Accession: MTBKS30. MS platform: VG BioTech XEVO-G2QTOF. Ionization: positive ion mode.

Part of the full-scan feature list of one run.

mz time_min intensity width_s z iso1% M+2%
149.096 3.22 5.8e2 3 - - -
163.077 3.22 5.2e2 2 - - -
195.064 3.23 1.5e3 3 1 17 -
450.217 3.23 6.2e2 1 - - -
370.118 3.23 5.7e2 1 - - -
534.284 3.23 5.3e2 1 - - -
131.085 3.24 7.2e2 4 - - -
534.277 3.24 6.0e2 3 1 35 -
494.165 3.25 7.4e2 3 - - -
460.159 3.26 6.0e2 2 - - -
457.074 3.26 5.9e2 2 1 32 -
451.216 3.26 1.4e3 2 - - -
427.137 3.26 7.0e2 4 1 19 -
456.071 3.27 1.4e3 1 - - -
409.182 3.27 6.2e2 2 - - -
456.067 3.28 1.1e3 1 - - -
442.119 3.28 7.2e2 3 - - -
259.081 3.28 7.1e2 2 - - -
241.070 3.28 5.1e2 1 - - -
457.080 3.29 6.0e2 2 - - -
395.066 3.29 6.8e2 1 - - -
196.068 3.29 4.9e2 1 - - -
480.185 3.29 1.0e3 3 - - -
314.068 3.30 5.4e2 1 - - -
395.077 3.30 9.8e2 1 - - -
532.180 3.30 5.4e2 1 - - -
460.162 3.30 6.6e2 2 - - -
178.057 3.31 1.5e3 3 - - -
626.302 3.31 7.6e2 3 - - -
608.290 3.31 9.6e2 2 - - -
374.140 3.31 7.7e2 1 - - -
441.110 3.32 5.3e2 1 - - -
479.168 3.32 6.7e2 1 - - -
479.181 3.32 5.8e2 2 - - -
608.297 3.33 7.0e2 1 1 42 -
488.157 3.33 9.1e2 2 - - -
640.278 3.33 5.9e2 2 - - -
408.181 3.34 8.9e2 2 - - -
249.095 3.34 5.9e2 3 - - -
434.237 3.34 7.4e2 2 - - -
167.106 3.35 7.8e2 4 - - -
502.269 3.35 4.8e2 1 - - -
249.094 3.36 6.1e2 3 - - -
427.135 3.36 1.4e3 4 1 18 -
488.150 3.36 6.5e2 1 - - -
536.258 3.36 6.0e2 3 - - -
191.106 3.36 1.6e3 4 - - -
503.261 3.37 8.3e2 2 - - -
175.147 3.37 1.0e3 3 - - -
434.239 3.37 6.7e2 1 - - -
442.092 3.37 6.0e2 2 - - -
536.247 3.37 5.4e2 1 - - -
197.117 3.37 9.5e2 2 - - -
502.254 3.38 1.7e3 3 - - -
606.274 3.38 1.2e3 2 - - -
191.143 3.38 5.0e2 3 - - -
624.271 3.38 1.0e3 1 - - -
393.062 3.38 7.5e2 1 - - -
173.132 3.38 6.0e2 2 - - -
625.285 3.39 8.7e2 1 - - -
181.049 3.39 9.0e2 3 1 14 -
502.247 3.39 7.5e2 1 - - -
167.109 3.39 6.0e2 1 - - -
449.038 3.39 9.7e2 2 - - -
400.155 3.39 5.1e2 1 - - -
191.105 3.40 8.2e2 1 - - -
193.070 3.40 5.6e2 3 - - -
393.057 3.40 1.1e3 2 - - -
385.105 3.40 9.5e2 1 - - -
391.041 3.40 7.8e2 2 - - -
383.097 3.40 1.4e3 2 - - -
385.112 3.40 9.0e2 2 - - -
354.091 3.40 5.3e2 4 - - -
625.277 3.40 4.9e2 1 - - -
434.227 3.40 4.9e2 1 - - -
384.103 3.40 7.1e2 2 - - -
353.086 3.41 1.6e3 3 - - -
625.287 3.41 6.0e2 1 - - -
180.037 3.41 5.1e2 1 - - -
624.277 3.41 1.0e3 1 - - -
449.048 3.41 7.5e2 1 - - -
149.020 3.41 5.9e2 2 - - -
391.046 3.42 7.5e2 1 1 29 -
391.039 3.42 7.7e2 1 - - -
434.217 3.42 1.6e3 3 - - -
135.080 3.42 6.2e2 6 - - -
207.064 3.43 9.1e2 2 - - -
624.292 3.43 7.6e2 1 - - -
177.049 3.43 5.5e2 1 - - -
149.023 3.43 5.5e2 2 - - -
209.154 3.43 8.3e2 1 - - -
110.019 3.43 6.2e2 5 - - -
207.068 3.43 8.0e2 1 - - -
158.965 3.44 5.9e2 1 - - -
434.209 3.44 6.6e2 1 1 40 -
219.172 3.46 9.2e2 3 1 14 -
225.146 3.46 6.6e2 0 - - -
211.132 3.46 1.1e3 3 - - -
430.230 3.46 5.5e2 2 - - -
451.158 3.46 5.4e2 2 - - -
208.141 3.47 1.3e3 3 - - -
329.105 3.47 1.7e3 3 - - -
189.126 3.47 7.3e2 3 - - -
149.096 3.47 7.1e2 2 - - -
135.116 3.47 4.9e2 3 - - -
189.129 3.48 8.2e2 1 - - -
163.111 3.48 5.4e2 3 - - -
201.163 3.48 9.9e2 3 - - -
219.175 3.48 8.9e2 1 - - -
225.147 3.48 7.9e2 2 - - -
428.248 3.48 6.2e2 1 1 24 -
161.131 3.48 5.9e2 2 - - -
421.146 3.48 1.4e3 3 1 21 14
295.102 3.48 5.5e2 3 - - -
425.152 3.48 5.2e2 3 - - -
594.139 3.48 9.7e2 2 - - -
425.158 3.48 6.6e2 2 - - -
400.217 3.48 1.2e3 2 - - -
240.158 3.48 8.8e2 4 - - -
387.200 3.49 9.6e2 2 - - -
201.161 3.49 6.3e2 1 - - -
145.047 3.49 5.2e2 2 - - -
219.173 3.50 5.5e2 1 - - -
201.165 3.50 7.0e2 1 - - -
233.083 3.51 1.3e3 3 - - -
339.108 3.51 1.2e3 3 - - -
215.071 3.52 5.1e2 1 - - -
750.315 3.52 7.4e2 1 1 37 -
177.051 3.53 6.4e2 1 - - -
130.966 3.53 5.9e2 1 - - -
626.285 3.53 5.6e2 1 - - -
237.187 3.53 5.3e2 2 - - -
201.162 3.54 6.7e2 1 - - -
750.327 3.54 8.8e2 1 - - -
237.184 3.54 6.5e2 3 - - -
197.117 3.54 1.1e3 3 - - -
201.164 3.55 5.3e2 1 - - -
111.020 3.56 5.6e2 1 - - -
219.174 3.56 5.1e2 3 - - -
337.091 3.57 8.0e2 2 - - -
295.105 3.58 9.1e2 1 - - -
153.054 3.59 1.7e3 3 - - -
464.176 3.59 8.4e2 1 1 12 -
434.215 3.60 1.6e3 2 1 33 -
237.186 3.60 4.9e2 2 - - -
492.205 3.61 1.0e3 3 - - -
240.156 3.61 7.5e2 1 - - -
688.264 3.64 1.3e3 2 1 31 10
434.214 3.64 6.3e2 2 - - -
381.229 3.64 5.5e2 1 - - -
219.174 3.64 1.5e3 3 - - -
158.003 3.64 6.6e2 4 - - -
377.121 3.64 5.1e2 3 - - -
706.271 3.65 1.6e3 2 1 38 -
163.110 3.65 5.9e2 3 - - -
314.138 3.67 5.8e2 2 - - -
706.263 3.68 1.1e3 1 - - -
158.961 3.68 1.2e3 18 - - -
177.054 3.69 1.6e3 5 - - -
471.098 3.70 6.1e2 1 - - -
133.050 3.70 5.3e2 1 - - -
470.087 3.71 1.3e3 3 - - -
482.259 3.71 5.9e2 1 - - -
135.117 3.71 5.7e2 3 - - -
503.189 3.71 5.6e2 3 - - -
241.070 3.71 5.2e2 2 - - -
477.306 3.71 8.5e2 2 1 26 -
285.131 3.71 8.6e2 2 - - -
105.070 3.71 4.9e2 3 - - -
285.135 3.71 6.6e2 2 - - -
456.136 3.72 1.2e3 1 - - -
471.091 3.72 6.9e2 2 - - -
537.206 3.72 5.5e2 3 - - -
462.228 3.72 1.5e3 1 - - -
519.196 3.73 8.2e2 3 - - -
220.154 3.73 6.1e2 0 - - -
626.378 3.73 6.1e2 1 - - -
543.229 3.73 1.1e3 4 - - -
209.044 3.74 7.0e2 2 - - -
383.098 3.74 9.2e2 2 - - -
470.092 3.74 5.6e2 1 - - -
117.068 3.74 5.4e2 1 - - -
626.392 3.75 5.4e2 1 - - -
441.256 3.75 5.1e2 1 - - -
413.228 3.75 9.0e2 0 - - -
413.215 3.75 9.8e2 1 - - -
223.095 3.75 8.9e2 1 1 14 -
619.240 3.76 1.2e3 1 - - -
205.087 3.76 6.6e2 2 - - -
227.127 3.76 6.1e2 1 - - -
163.038 3.76 4.8e2 3 - - -
264.158 3.76 5.5e2 1 - - -
414.222 3.76 5.5e2 1 - - -
383.103 3.76 5.0e2 0 - - -
135.080 3.77 6.8e2 3 - - -
423.151 3.77 4.8e2 1 - - -
223.097 3.77 1.1e3 3 - - -
816.843 3.77 1.0e3 1 - - -
827.328 3.77 9.2e2 4 - - -
177.091 3.77 6.7e2 4 - - -
